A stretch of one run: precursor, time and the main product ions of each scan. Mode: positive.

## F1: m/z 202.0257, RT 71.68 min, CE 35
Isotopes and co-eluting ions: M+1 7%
'173.9837','100' | '146.0646','3'

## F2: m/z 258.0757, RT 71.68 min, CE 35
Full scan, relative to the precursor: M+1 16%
'240.2674','100' | '239.1922','5' | '217.0621','4'

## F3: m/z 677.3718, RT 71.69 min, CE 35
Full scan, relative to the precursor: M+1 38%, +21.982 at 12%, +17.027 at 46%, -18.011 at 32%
'661.7610','100' | '463.0876','68' | '549.5308','56' | '625.2744','50' | '647.6131','46' | '571.3623','44' |
'563.4073','41' | '642.5444','33' | '619.3063','30' | '599.1876','30' | '420.7268','30' | '661.0569','28' |
'464.3181','28' | '579.6370','27'

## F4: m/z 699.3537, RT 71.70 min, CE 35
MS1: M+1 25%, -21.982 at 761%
'537.4376','100' | '538.4039','28' | '365.1627','6' | '421.2876','3'

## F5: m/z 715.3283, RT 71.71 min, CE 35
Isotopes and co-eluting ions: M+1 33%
'455.1360','100' | '553.2043','71' | '697.3312','65' | '698.3362','57' | '321.0377','45' | '571.4773','42' |
'293.0006','40' | '607.9158','29' | '659.0510','28' | '623.5837','26' | '631.2570','22' | '554.4803','21' |
'585.2226','21' | '437.1671','20'

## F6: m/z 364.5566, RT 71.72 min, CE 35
'344.1848','100' | '346.2147','7' | '347.2688','7' | '354.7436','4'

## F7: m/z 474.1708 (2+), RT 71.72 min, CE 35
'731.2120','100' | '366.0944','76' | '217.0134','65' | '455.2574','4'

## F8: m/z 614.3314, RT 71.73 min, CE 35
'596.5862','100' | '595.5932','94' | '570.3506','33' | '451.7329','22' | '186.9159','20' | '581.3698','19' |
'380.1598','19' | '554.4296','19' | '354.4190','18' | '395.2012','18' | '605.3747','17' | '242.2876','17' |
'442.8121','17' | '553.3460','16'

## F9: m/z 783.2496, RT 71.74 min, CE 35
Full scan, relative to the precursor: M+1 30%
'403.2128','100' | '651.2055','25' | '697.2960','10' | '607.2447','6' | '565.1653','5' | '739.3686','5' |
'283.0671','3' | '255.0639','3'

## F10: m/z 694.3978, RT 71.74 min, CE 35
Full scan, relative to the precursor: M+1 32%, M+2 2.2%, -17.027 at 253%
'615.5754','100' | '358.3397','90' | '534.3815','17' | '535.0645','7'

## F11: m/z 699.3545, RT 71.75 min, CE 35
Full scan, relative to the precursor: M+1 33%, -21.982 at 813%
'537.4243','100' | '538.4131','35' | '365.2114','6'

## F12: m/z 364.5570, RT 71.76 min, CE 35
'344.1135','100' | '352.9639','11' | '352.3328','10' | '346.2628','10' | '347.2953','7'

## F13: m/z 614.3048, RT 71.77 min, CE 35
'595.3100','100' | '596.4202','57' | '532.5317','30' | '585.5106','25' | '397.6685','25' | '477.5217','25' |
'553.3846','24' | '478.9778','24' | '505.9337','23' | '395.3610','23' | '288.9234','21' | '582.3071','20' |
'347.0886','19' | '403.3361','19'

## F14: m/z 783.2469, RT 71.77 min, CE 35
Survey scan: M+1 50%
'403.2952','100' | '651.2549','28' | '697.2014','14' | '565.2176','5' | '607.1983','5' | '283.1791','4' |
'255.0960','3' | '765.2754','3' | '284.1184','3'

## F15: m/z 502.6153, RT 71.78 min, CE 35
'394.6911','100' | '484.4162','69' | '485.3637','33' | '358.9442','31' | '467.4148','27' | '444.5027','25' |
'428.1266','20' | '466.1947','19' | '372.7405','18' | '277.1987','17' | '382.2253','16' | '344.3950','15' |
'268.7998','15' | '268.0872','15'

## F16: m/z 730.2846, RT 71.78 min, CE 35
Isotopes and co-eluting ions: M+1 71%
'406.1683','100' | '568.0688','75' | '333.1752','30' | '376.4044','29' | '711.4567','20' | '332.1336','16' |
'685.3144','11' | '643.2887','9' | '712.6230','9' | '721.9026','8' | '531.5434','7' | '466.2949','7' |
'669.7661','7' | '487.2463','6'

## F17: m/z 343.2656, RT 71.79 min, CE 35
'325.2790','100' | '236.0313','24' | '244.8233','11' | '324.2445','11' | '307.2158','3'

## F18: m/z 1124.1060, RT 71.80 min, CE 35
'1105.8680','100' | '1104.8745','45' | '731.1269','43' | '1002.6211','43' | '636.3915','36' | '1079.4915','35' |
'1042.2217','28' | '962.6261','27' | '569.3925','25' | '520.4422','25' | '729.0612','25' | '942.8099','24' |
'591.3829','24' | '1019.1320','20'

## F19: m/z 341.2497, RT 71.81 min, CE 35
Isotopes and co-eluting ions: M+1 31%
'323.2358','100' | '247.2169','3'

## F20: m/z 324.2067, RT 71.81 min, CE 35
'268.1596','100' | '306.2267','10' | '100.0186','6' | '212.1101','3'

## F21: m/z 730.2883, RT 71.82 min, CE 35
'406.0499','100' | '333.2073','54' | '567.5367','46' | '568.3386','32' | '712.5151','30' | '376.3996','15' |
'711.5193','14' | '332.1944','13' | '416.2631','9' | '495.2383','8' | '630.5878','8' | '708.5830','8' |
'585.4338','7' | '698.1057','7'

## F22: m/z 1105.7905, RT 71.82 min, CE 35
'1065.7889','100' | '1063.7512','65' | '725.8902','52' | '823.1938','41' | '964.0038','39' | '1024.4656','39' |
'1071.1211','32' | '846.6974','32' | '814.9662','32' | '836.1425','29' | '857.4978','25' | '1070.0115','22' |
'776.7556','20' | '1087.9421','19'

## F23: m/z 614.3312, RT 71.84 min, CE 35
'595.4044','100' | '596.4393','78' | '570.0035','47' | '588.0103','31' | '429.3845','29' | '605.0057','28' |
'577.6035','28' | '462.2483','28' | '424.2104','25' | '506.1786','24' | '568.4328','24' | '571.3942','22' |
'367.2684','22' | '381.3376','21'

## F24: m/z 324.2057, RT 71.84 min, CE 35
'268.1572','100' | '306.1416','10' | '100.0538','5' | '212.1461','4'

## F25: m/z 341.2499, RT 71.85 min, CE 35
'323.2346','100'

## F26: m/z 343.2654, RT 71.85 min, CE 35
'325.3130','100' | '236.0929','12' | '244.9118','4' | '307.2406','4'

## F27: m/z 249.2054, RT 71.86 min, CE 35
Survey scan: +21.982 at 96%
'234.1386','100' | '172.9529','81' | '117.0012','34' | '114.9321','33' | '231.2073','32' | '174.9595','23' |
'100.9404','12' | '233.0311','10' | '235.1606','8' | '208.0772','7' | '221.0749','6' | '203.0991','5' |
'179.1869','5' | '207.0075','5'

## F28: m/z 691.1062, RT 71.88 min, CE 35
'672.3527','100' | '673.3583','85' | '644.4343','27' | '420.2761','27' | '437.1253','26' | '655.3967','26' |
'681.7171','26' | '628.6874','25' | '270.2523','20' | '658.4595','20' | '551.3286','19' | '582.4113','19' |
'653.5580','19' | '540.2611','18'

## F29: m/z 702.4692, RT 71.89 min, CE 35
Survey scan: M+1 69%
'684.2806','100' | '539.6400','83' | '630.9241','63' | '538.5475','51' | '387.2639','49' | '512.5453','48' |
'683.6086','46' | '459.1970','46' | '540.4948','43' | '661.4011','43' | '688.6616','42' | '358.2266','33' |
'685.2696','30' | '692.7945','29'

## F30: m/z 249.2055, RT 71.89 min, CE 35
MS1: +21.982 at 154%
'234.0374','100' | '172.9400','94' | '114.9233','39' | '116.8674','34' | '231.0927','27' | '174.9039','23' |
'100.8794','15' | '233.0301','8' | '207.9881','8' | '206.8897','7' | '219.1424','6' | '193.0381','6' |
'132.8439','5' | '159.0995','5'

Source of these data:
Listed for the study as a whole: Petroselinum crispum, blank sample
Instrument: LTQ-FT (Thermo Fisher Scientific)
This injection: tissue: shoot; cultivar: Paramount; organism: Petroselinum crispum
Project: LC-MS analysis of parsley
